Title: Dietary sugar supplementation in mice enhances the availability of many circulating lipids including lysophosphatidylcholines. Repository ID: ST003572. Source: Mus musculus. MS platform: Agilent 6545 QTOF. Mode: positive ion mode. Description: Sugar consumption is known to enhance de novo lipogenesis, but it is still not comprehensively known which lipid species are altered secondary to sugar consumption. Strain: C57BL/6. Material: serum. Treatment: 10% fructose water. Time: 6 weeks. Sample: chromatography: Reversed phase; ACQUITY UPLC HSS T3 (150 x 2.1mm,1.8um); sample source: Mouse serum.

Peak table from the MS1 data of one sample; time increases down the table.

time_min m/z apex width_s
4.48 617.9 4.4e2 11
4.48 473.5 3.8e2 7
4.49 459.5 7.5e2 7
4.49 595.4 6.0e2 14
4.49 337.3 3.9e2 7
4.49 257.3 2.8e2 3
4.50 394.3 7.3e2 10
4.50 792.8 6.3e2 29
4.50 595.9 4.6e2 8
4.50 543.4 4.0e2 2
4.50 704.9 3.4e2 8
4.51 723.5 7.0e2 9
4.52 354.3 7.9e2 9
4.52 390.9 3.9e2 13
4.52 265.3 6.1e2 8
4.52 518.3 3.8e2 5
4.52 499.3 3.5e2 5
4.52 990.7 2.9e2 8
4.54 722.5 1.6e3 10
4.54 688.5 7.5e2 14
4.54 287.2 3.2e2 6
4.57 573.9 7.1e2 9
4.57 370.1 4.1e2 7
4.58 573.4 6.8e2 17
4.59 644.5 1.2e3 16
4.59 283.3 6.3e2 17
4.59 716.4 3.2e2 11
4.60 1128.7 3.2e2 3
4.61 370.2 9.3e2 7
4.61 286.3 3.4e2 8
4.61 369.1 1.4e3 8
4.61 562.3 1.3e3 9
4.61 533.3 1.2e3 9
4.62 214.9 2.9e2 7
4.62 588.8 2.7e2 4
4.64 250.1 6.1e2 8
4.64 656.3 5.8e2 11
4.64 456.2 3.1e2 5
4.66 748.8 1.1e3 8
4.66 551.3 6.4e2 12
4.66 672.3 5.3e2 11
4.66 655.3 1.4e3 10
4.66 563.3 5.3e2 7
4.66 551.8 4.1e2 11
4.67 293.1 4.0e2 7
4.68 600.5 1.7e3 16
4.68 635.5 9.0e2 10
4.68 383.1 7.3e2 9
4.68 534.3 5.5e2 9
4.68 1084.7 4.1e2 10
4.68 610.8 2.8e2 6
4.69 570.4 1.2e3 7
4.69 748.8 1.0e3 2
4.69 529.4 3.6e2 7
4.69 302.3 3.3e2 4
4.69 588.8 3.0e2 7
4.70 1041.6 3.9e2 10
4.70 892.5 2.9e2 5
4.71 400.3 6.0e2 10
4.71 529.8 3.8e2 9
4.71 434.8 3.2e2 3
4.74 1276.7 4.1e2 5
4.75 1040.6 4.9e2 11
4.76 279.3 9.1e2 6
4.76 515.4 3.5e2 4
4.77 283.3 6.9e2 6
4.77 313.3 5.2e2 8
4.77 399.4 4.8e2 8
4.77 1496.6 3.0e2 6
4.79 454.3 8.4e2 8
4.79 596.4 2.5e2 4
4.80 279.3 9.9e2 4
4.80 513.4 7.0e2 8
4.81 557.4 8.6e2 15
4.81 1320.7 5.0e2 190
4.81 748.8 1.1e3 12
4.81 501.4 3.3e2 3
4.81 638.8 3.2e2 4
4.82 996.6 1.0e3 8
4.82 591.4 8.1e2 12
4.82 327.2 3.5e2 5
4.82 1078.8 2.9e2 9
4.83 513.4 8.5e2 6
4.83 412.9 4.8e2 30
4.83 390.9 3.4e2 3
4.84 515.4 3.9e2 3
4.84 507.3 3.7e2 12
4.84 214.9 3.0e2 6
4.84 572.4 2.4e2 5
4.86 499.3 1.1e3 2
4.87 528.4 3.0e2 4
4.89 694.3 1.1e3 8
4.89 952.6 1.0e3 13
4.89 469.4 6.4e2 16
4.89 892.5 2.7e2 3
4.91 519.3 6.1e2 9
4.93 513.4 5.9e2 3
4.93 478.3 5.4e2 9
4.94 716.3 3.1e2 5
4.94 892.2 2.7e2 4
4.96 716.4 3.0e2 6
4.98 425.4 4.3e2 5
4.98 572.4 3.4e2 17
5.01 502.4 1.5e3 10
5.01 1166.7 3.0e2 2
5.02 908.6 1.0e3 10
5.02 284.3 4.0e2 9
5.02 1342.7 3.2e2 3
5.03 425.4 5.5e2 8
5.03 616.5 3.7e2 7
5.04 748.8 9.8e2 15
5.04 1298.7 3.8e2 26
5.05 321.2 6.1e2 7
5.05 1276.7 2.7e2 10
5.05 580.4 1.2e3 11
5.05 528.4 3.5e2 20
5.05 390.9 3.5e2 11
5.05 990.7 3.2e2 4
5.06 458.3 9.9e2 9
5.06 286.3 3.4e2 7
5.07 239.1 4.6e2 15
5.08 865.5 6.4e2 11
5.09 459.4 4.2e2 6
5.10 581.4 4.0e2 10
5.10 515.4 3.8e2 4
5.10 588.8 2.7e2 7
5.11 864.5 1.1e3 11
5.11 902.8 3.3e2 22
5.12 380.3 1.1e3 15
5.13 425.3 3.5e2 3
5.14 195.1 4.3e2 15
5.15 414.3 4.3e2 6
5.15 688.5 3.2e2 7
5.15 283.3 1.1e3 17
5.15 820.5 9.3e2 11
5.15 484.4 3.4e2 19
5.16 702.5 7.5e2 25
5.16 476.3 4.6e2 7
5.16 313.3 4.6e2 8
5.17 363.3 6.2e2 4
5.18 821.5 5.3e2 13
5.18 184.1 3.7e2 4
5.18 652.2 3.0e2 5
5.20 521.3 2.9e2 4
5.20 748.8 1.1e3 19
5.20 312.3 7.3e2 10
5.20 1166.7 3.4e2 2
5.22 595.4 4.0e2 17
5.22 610.8 3.1e2 12
5.23 482.3 4.9e2 6
5.24 776.5 8.6e2 12
5.24 746.6 3.7e2 9
5.24 263.2 3.5e2 10
5.24 588.8 3.3e2 5
5.25 703.5 3.3e2 13
5.25 848.5 3.9e2 68
5.28 594.4 9.6e2 11
5.28 322.2 5.0e2 10
5.29 644.5 5.6e2 13
5.29 253.3 4.2e2 8
5.29 151.1 3.3e2 4
5.29 412.9 3.3e2 2
5.29 572.4 5.5e2 7
5.29 299.3 5.4e2 10
5.29 572.4 3.3e2 3
5.31 214.9 4.4e2 5
5.31 638.8 2.9e2 8
5.31 704.5 2.7e2 3
5.32 659.5 5.2e2 24
5.32 672.4 2.5e2 3
5.33 777.5 3.8e2 10
5.33 1078.8 2.6e2 5
5.34 600.5 8.6e2 9
5.34 545.3 3.7e2 5
5.34 1166.7 3.5e2 18
5.35 720.3 5.7e2 10
5.35 660.5 2.7e2 8
5.36 1342.7 3.3e2 4
5.37 544.3 1.2e3 9
5.37 184.1 8.2e2 10
5.39 412.4 4.0e2 7
5.39 293.3 1.1e3 9
5.40 732.4 6.6e2 14
5.41 440.4 2.7e2 7
5.42 672.4 2.9e2 7
5.44 658.5 1.2e3 26
5.45 610.8 3.6e2 3
5.45 214.9 3.3e2 8
5.46 556.4 8.5e2 12
5.47 638.8 3.9e2 12
5.48 615.5 7.5e2 18
5.48 1342.7 3.6e2 4
5.49 557.4 3.6e2 8
5.49 902.8 3.2e2 12
5.49 283.3 1.3e3 19
5.51 688.4 3.8e2 10
5.51 1496.6 2.9e2 5
5.53 462.8 3.2e2 7
5.53 257.3 3.0e2 7
5.54 279.3 5.2e2 8
5.54 610.8 3.5e2 3
5.54 786.8 2.4e2 5
5.56 512.4 1.0e3 10
5.58 328.4 8.8e2 12
5.58 892.5 3.5e2 40
5.59 528.4 3.0e2 6
5.62 481.3 4.2e2 3
5.62 253.3 3.5e2 4
5.62 263.2 3.0e2 6
5.63 600.5 4.2e2 4
5.63 390.9 3.3e2 4
5.63 299.3 5.4e2 9
5.63 322.2 3.9e2 9
5.63 616.5 3.0e2 5
5.64 480.3 1.0e3 9
5.64 588.8 3.4e2 16
5.67 468.4 1.3e3 12
5.68 501.4 3.3e2 4
5.68 936.6 3.2e2 4
5.68 1166.7 3.2e2 4
5.68 257.3 2.9e2 5
5.69 864.5 2.7e2 6
5.72 556.4 3.7e2 7
5.73 672.4 3.2e2 6
5.74 283.3 1.2e3 8
5.74 510.4 6.3e2 10
5.76 527.4 7.3e2 25
5.77 424.4 6.8e2 10
5.78 286.3 5.2e2 8
5.78 336.3 4.9e2 16
5.78 314.2 6.8e2 6
5.78 672.4 3.1e2 7
5.80 214.9 3.9e2 10
5.82 281.2 1.3e3 7
5.82 299.3 4.9e2 6
5.82 239.2 3.9e2 8
5.83 283.3 1.4e3 5
5.83 293.3 1.1e3 9
5.83 515.4 3.5e2 8
5.83 465.4 3.2e2 15
5.84 748.8 1.0e3 24
5.84 548.4 9.6e2 8
5.85 512.4 6.1e2 8
5.85 263.2 4.6e2 4
5.85 936.6 2.7e2 4
5.87 421.4 5.0e2 26
5.87 588.8 4.7e2 23
5.87 484.4 3.4e2 5
5.88 1166.7 3.6e2 28
5.89 610.8 2.9e2 7
5.89 1496.6 2.9e2 5
5.90 439.4 5.2e2 26
5.91 820.5 2.7e2 11
5.92 464.4 4.2e2 23
5.92 443.3 3.9e2 11
5.92 314.3 3.2e2 4
5.92 590.4 2.6e2 6
5.92 380.3 2.6e2 7
5.93 283.3 1.3e3 5
5.93 792.8 7.2e2 57
5.93 864.5 3.2e2 8
5.94 438.4 1.7e3 17
5.95 440.4 3.3e2 4
5.95 515.4 2.9e2 4
5.96 468.4 8.7e2 7
5.97 394.4 1.1e3 25
5.97 528.4 3.6e2 21
5.97 501.4 2.9e2 4
5.97 672.4 3.2e2 13
5.97 214.9 3.1e2 5
5.99 357.4 7.6e2 11
5.99 1342.7 3.1e2 16
6.01 496.3 2.9e2 5
6.02 333.3 5.3e2 31
6.02 438.4 1.5e3 8
6.02 510.4 1.3e3 9
6.02 283.3 1.2e3 3
6.03 338.4 5.2e2 16
6.03 264.9 3.5e2 8
6.03 616.5 3.1e2 8
6.03 443.3 2.7e2 3
6.04 440.4 3.3e2 10
6.05 321.2 6.7e2 8
6.05 434.8 3.0e2 11
6.06 310.3 1.1e3 13
6.07 283.3 1.4e3 6
6.07 281.3 4.3e2 7
6.08 328.4 1.2e3 11
6.08 424.4 8.4e2 8
6.09 990.7 4.8e2 123
6.10 257.3 3.5e2 12
6.10 214.9 3.2e2 5
6.10 515.4 3.1e2 9
6.12 350.3 3.9e2 8
6.12 936.6 3.2e2 5
6.12 902.8 3.0e2 6
6.16 380.3 6.3e2 8
6.16 236.9 2.6e2 4
6.17 748.8 1.0e3 5
6.17 908.6 3.6e2 10
6.17 952.6 3.4e2 9
6.17 616.5 2.6e2 6
6.19 377.3 7.7e2 24
6.19 363.3 5.1e2 6
6.19 672.4 3.8e2 15
6.20 337.3 6.6e2 10
6.21 848.5 4.7e2 190
6.21 892.5 4.0e2 60
6.22 441.4 8.1e2 9
6.22 702.5 4.4e2 12
6.22 390.9 3.6e2 13
6.22 588.8 3.2e2 5
6.22 820.5 2.8e2 7
6.23 376.3 1.0e3 8
6.23 805.5 3.2e2 9
6.24 283.3 1.4e3 9
6.24 462.8 3.6e2 25
6.25 748.8 1.0e3 5
6.25 528.4 2.9e2 3
6.26 298.3 4.7e2 7
6.26 864.5 3.9e2 31
6.26 572.4 3.3e2 9
6.29 508.4 5.2e2 8
6.29 1012.7 3.0e2 5
6.30 319.3 6.9e2 7
6.31 528.4 3.4e2 2
6.31 936.6 2.6e2 5
6.33 658.5 8.4e2 12
6.33 462.8 4.7e2 25
6.34 358.4 6.0e2 6
6.34 634.5 3.3e2 15
6.34 425.2 2.8e2 4
6.37 257.3 4.5e2 10
6.37 484.4 3.5e2 12
6.37 820.5 2.9e2 4
6.38 506.2 8.3e2 8
6.38 511.2 5.6e2 7
6.38 440.4 3.9e2 12
6.38 281.3 3.0e2 6
6.39 283.3 1.2e3 7
6.39 770.8 1.0e3 148
6.39 489.2 1.0e3 8
6.39 321.2 5.9e2 7
6.40 433.2 1.6e3 7
6.41 430.4 6.9e2 7
6.41 610.8 3.6e2 32
6.41 307.3 3.1e2 9
6.41 434.8 3.5e2 7
6.42 908.6 3.8e2 10
6.42 660.6 3.0e2 8
6.42 1012.7 2.9e2 4
6.43 748.8 9.5e2 7
6.43 760.5 5.2e2 313
6.43 264.9 3.0e2 7
6.44 571.5 4.3e2 14
6.44 587.4 3.7e2 4
6.46 614.5 1.0e3 14
6.46 1100.8 3.9e2 47
6.46 748.8 8.5e2 4
6.48 565.4 3.6e2 3
6.48 425.2 3.0e2 4
6.49 453.4 7.9e2 10
6.49 434.8 3.2e2 5
6.49 952.6 3.0e2 5
6.50 1166.7 3.8e2 18
6.50 528.4 3.2e2 5
6.51 335.3 4.6e2 17
6.51 936.6 2.8e2 8
6.51 439.4 1.5e3 9
6.52 672.4 3.4e2 3
6.53 283.3 1.3e3 13
6.53 590.4 2.9e2 4
6.53 237.0 2.7e2 6
6.55 374.3 6.2e2 11
6.55 572.4 3.4e2 5
6.55 820.5 3.0e2 4
6.56 570.5 1.2e3 14
6.56 526.4 1.3e3 8
6.57 382.4 4.5e2 5
6.59 486.3 4.0e2 5
6.62 748.8 8.9e2 10
6.63 716.4 4.7e2 102
6.64 263.2 3.7e2 4
6.65 515.4 4.2e2 4
6.65 434.8 3.3e2 5
6.65 572.4 3.1e2 8
6.65 776.5 2.9e2 5
6.66 526.4 1.5e3 6
6.66 283.3 1.2e3 2
6.66 610.8 3.2e2 4
6.67 257.3 3.9e2 10
6.67 660.8 2.7e2 4
6.69 672.4 5.0e2 12
6.69 936.6 3.1e2 6
6.70 527.4 5.0e2 12
6.70 521.3 3.7e2 3
6.70 1298.7 3.0e2 13
6.71 908.6 3.6e2 28
6.72 283.3 1.5e3 6
6.72 293.3 8.6e2 9
